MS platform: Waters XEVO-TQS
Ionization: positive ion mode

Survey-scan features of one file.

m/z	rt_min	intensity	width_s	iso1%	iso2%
69.642	1.90	1.7e6	5	-	-
84.309	1.90	1.6e6	15	-	-
175.376	1.90	1.6e6	7	-	-
124.079	1.90	1.5e6	14	-	-
205.345	1.90	1.5e6	9	-	-
204.897	1.90	1.2e6	7	-	-
96.093	1.90	1.1e6	6	-	-
131.957	1.92	1.9e6	17	-	-
103.970	1.92	1.8e6	7	-	-
104.931	1.92	1.4e6	5	-	-
174.607	1.92	1.4e6	4	-	-
60.420	1.92	1.4e6	7	-	-
136.696	1.94	2.0e6	26	-	-
97.822	1.94	1.8e6	14	-	-
125.040	1.94	1.8e6	8	-	-
83.220	1.94	1.7e6	15	-	-
195.548	1.94	1.6e6	7	-	-
97.310	1.94	1.4e6	15	-	-
84.629	1.94	1.4e6	5	-	-
109.222	1.94	1.3e6	7	-	-
98.334	1.94	1.3e6	7	-	-
98.270	1.94	1.0e6	6	-	-
149.376	1.96	2.3e6	6	-	-
180.563	1.96	1.9e6	61	-	-
160.967	1.96	1.3e6	11	-	-
108.709	1.96	1.3e6	9	-	-
94.684	1.96	1.1e6	9	-	-
120.877	1.96	9.4e5	7	-	-
111.399	1.97	2.6e6	36	-	-
130.035	1.97	2.2e6	9	-	-
294.994	1.97	2.1e6	14	-	-
109.030	1.97	1.9e6	40	-	-
137.272	1.97	1.6e6	7	-	-
137.336	1.97	1.5e6	21	-	-
108.966	1.97	1.4e6	9	-	-
103.906	1.97	1.4e6	12	-	-
83.668	1.97	1.2e6	8	-	-
205.089	1.97	1.2e6	15	-	-
112.232	1.97	1.1e6	4	-	-
68.874	1.97	9.5e5	8	-	-
157.957	1.99	2.9e6	19	-	-
96.797	1.99	2.3e6	16	-	-
98.014	1.99	2.2e6	9	-	-
142.972	1.99	2.2e6	7	-	-
125.168	1.99	2.0e6	22	-	-
295.186	1.99	1.6e6	41	-	-
72.140	1.99	1.5e6	7	-	-
71.756	1.99	1.5e6	17	-	-
134.710	1.99	1.3e6	10	-	-
135.991	1.99	9.6e5	9	-	-
197.149	2.01	2.7e6	8	-	-
112.104	2.01	1.9e6	22	-	-
196.252	2.01	1.9e6	17	-	-
97.182	2.01	1.9e6	42	-	-
97.886	2.01	1.5e6	5	-	-
55.616	2.01	1.5e6	22	-	-
177.361	2.01	1.3e6	11	-	-
124.784	2.01	1.2e6	12	-	-
132.213	2.01	1.2e6	14	-	-
88.023	2.01	1.1e6	8	-	-
173.967	2.01	1.0e6	11	-	-
295.058	2.02	2.8e6	6	-	-
58.499	2.02	2.2e6	40	-	-
94.748	2.02	2.0e6	16	-	-
98.142	2.02	1.9e6	22	-	-
84.885	2.02	1.6e6	8	-	-
161.287	2.02	1.6e6	14	-	-
158.982	2.02	1.6e6	8	-	-
91.097	2.02	1.5e6	15	-	-
295.250	2.02	1.5e6	43	-	-
161.159	2.02	1.5e6	13	-	-
159.174	2.02	1.5e6	9	-	-
133.237	2.02	1.2e6	10	-	-
279.818	2.04	3.4e6	7	-	-
195.932	2.04	2.8e6	63	-	-
58.370	2.04	2.8e6	26	-	-
181.331	2.04	1.8e6	53	-	-
121.005	2.04	1.4e6	8	-	-
110.951	2.06	4.2e6	12	-	-
124.976	2.06	2.3e6	15	-	-
157.893	2.06	1.9e6	32	-	-
103.842	2.06	1.7e6	8	-	-
205.025	2.06	1.6e6	40	-	-
91.226	2.06	1.5e6	11	-	-
179.090	2.06	1.5e6	8	-	-
68.682	2.06	1.3e6	10	-	-
109.350	2.06	1.3e6	9	-	-
130.868	2.06	1.2e6	9	-	-
73.869	2.06	1.2e6	9	-	-
104.034	2.07	2.0e6	17	-	-
72.076	2.07	1.9e6	16	-	-
160.839	2.07	1.8e6	12	-	-
152.578	2.07	1.8e6	42	-	-
80.914	2.07	1.7e6	7	-	-
90.777	2.07	1.6e6	10	-	-
96.093	2.07	1.6e6	7	-	-
131.829	2.07	1.3e6	10	-	-
204.897	2.07	1.0e6	7	-	-
85.205	2.07	1.0e6	8	-	-
141.691	2.07	1.0e6	12	-	-
84.053	2.09	3.0e6	20	-	-
84.245	2.09	2.1e6	30	-	-
104.354	2.09	1.7e6	6	-	-
205.153	2.09	1.5e6	11	-	-
112.040	2.09	1.3e6	7	-	-
109.990	2.09	1.1e6	9	-	-
85.013	2.09	1.0e6	9	-	-
174.799	2.09	9.2e5	10	-	-
85.077	2.09	8.4e5	6	-	-
133.109	2.11	2.9e6	11	-	-
137.272	2.11	2.1e6	10	-	-
55.745	2.11	2.1e6	48	-	-
97.053	2.11	1.7e6	22	-	-
294.930	2.11	1.7e6	34	-	-
83.156	2.11	1.6e6	16	-	-
73.934	2.11	1.1e6	13	-	-
195.740	2.12	2.6e6	24	-	-
104.098	2.12	2.0e6	46	-	-
96.925	2.12	1.9e6	78	-	-
174.863	2.12	1.5e6	9	-	-
82.772	2.12	1.4e6	7	-	-
98.398	2.12	1.4e6	11	-	-
125.296	2.12	1.4e6	22	-	-
161.223	2.12	1.2e6	12	-	-
116.843	2.14	3.8e6	103	-	-
157.765	2.14	2.1e6	25	-	-
176.849	2.14	1.8e6	17	-	-
97.886	2.14	1.5e6	16	-	-
130.740	2.14	1.3e6	16	-	-
204.961	2.14	1.1e6	6	-	-
103.906	2.16	1.9e6	20	-	-
96.733	2.16	1.4e6	11	-	-
172.686	2.16	1.1e6	10	-	-
175.184	2.17	1.7e6	19	-	-
83.220	2.17	1.6e6	9	-	-
96.861	2.17	1.5e6	9	-	-
72.140	2.17	1.4e6	6	-	-
294.866	2.17	1.3e6	9	-	-
140.922	2.17	9.3e5	12	-	-
117.419	2.19	3.4e6	12	-	-
137.208	2.19	2.2e6	50	-	-
294.994	2.19	2.2e6	17	-	-
177.361	2.19	2.0e6	40	-	-
71.692	2.19	2.0e6	11	-	-
177.297	2.19	1.9e6	56	-	-
104.162	2.19	1.9e6	28	-	-
158.341	2.19	1.6e6	9	-	-
174.991	2.19	1.2e6	10	-	-
122.927	2.19	9.8e5	9	-	-
195.804	2.21	2.3e6	61	-	-
71.884	2.21	2.1e6	12	-	-
177.233	2.21	2.0e6	26	-	-
123.951	2.21	1.9e6	63	-	-
160.903	2.21	1.7e6	12	-	-
158.726	2.21	1.7e6	7	-	-
195.548	2.21	1.6e6	17	-	-
83.284	2.21	1.4e6	8	-	-
73.741	2.21	1.3e6	5	-	-
124.912	2.21	1.2e6	11	-	-
175.440	2.21	8.4e5	6	-	-
142.075	2.22	1.9e6	15	-	-
158.277	2.22	1.8e6	15	-	-
153.474	2.22	1.6e6	9	-	-
136.568	2.22	1.2e6	8	-	-
132.021	2.24	1.9e6	14	-	-
81.042	2.24	1.8e6	8	-	-
57.282	2.24	1.3e6	11	-	-
132.661	2.24	1.2e6	10	-	-
104.226	2.26	2.2e6	29	-	-
95.132	2.26	2.0e6	36	-	-
219.434	2.26	1.8e6	47	-	-
142.267	2.26	1.7e6	24	-	-
198.942	2.26	1.5e6	7	-	-
81.171	2.26	1.5e6	6	-	-
295.442	2.26	1.3e6	5	-	-
98.334	2.26	8.2e5	9	-	-
153.346	2.27	3.8e6	10	-	-
158.213	2.27	2.6e6	21	-	-
153.538	2.27	2.1e6	12	-	-
130.932	2.27	1.9e6	7	-	-
90.841	2.27	1.6e6	9	-	-
120.749	2.27	1.4e6	11	-	-
96.093	2.27	1.3e6	8	-	-
131.893	2.27	1.2e6	7	-	-
164.681	2.29	3.6e6	8	-	-
140.410	2.29	2.4e6	23	-	-
103.842	2.29	2.2e6	12	-	-
80.850	2.29	1.5e6	16	-	-
165.258	2.31	3.2e6	17	-	-
164.873	2.31	2.9e6	31	-	-
83.860	2.31	2.2e6	117	-	-
141.819	2.31	2.0e6	33	-	-
173.775	2.32	1.9e6	28	-	-
141.563	2.32	1.6e6	11	-	-
120.173	2.32	1.4e6	7	-	-
295.378	2.32	1.4e6	7	-	-
161.351	2.32	1.4e6	6	-	-
119.981	2.32	1.1e6	5	-	-
165.001	2.34	3.3e6	16	-	-
177.169	2.34	2.0e6	23	-	-
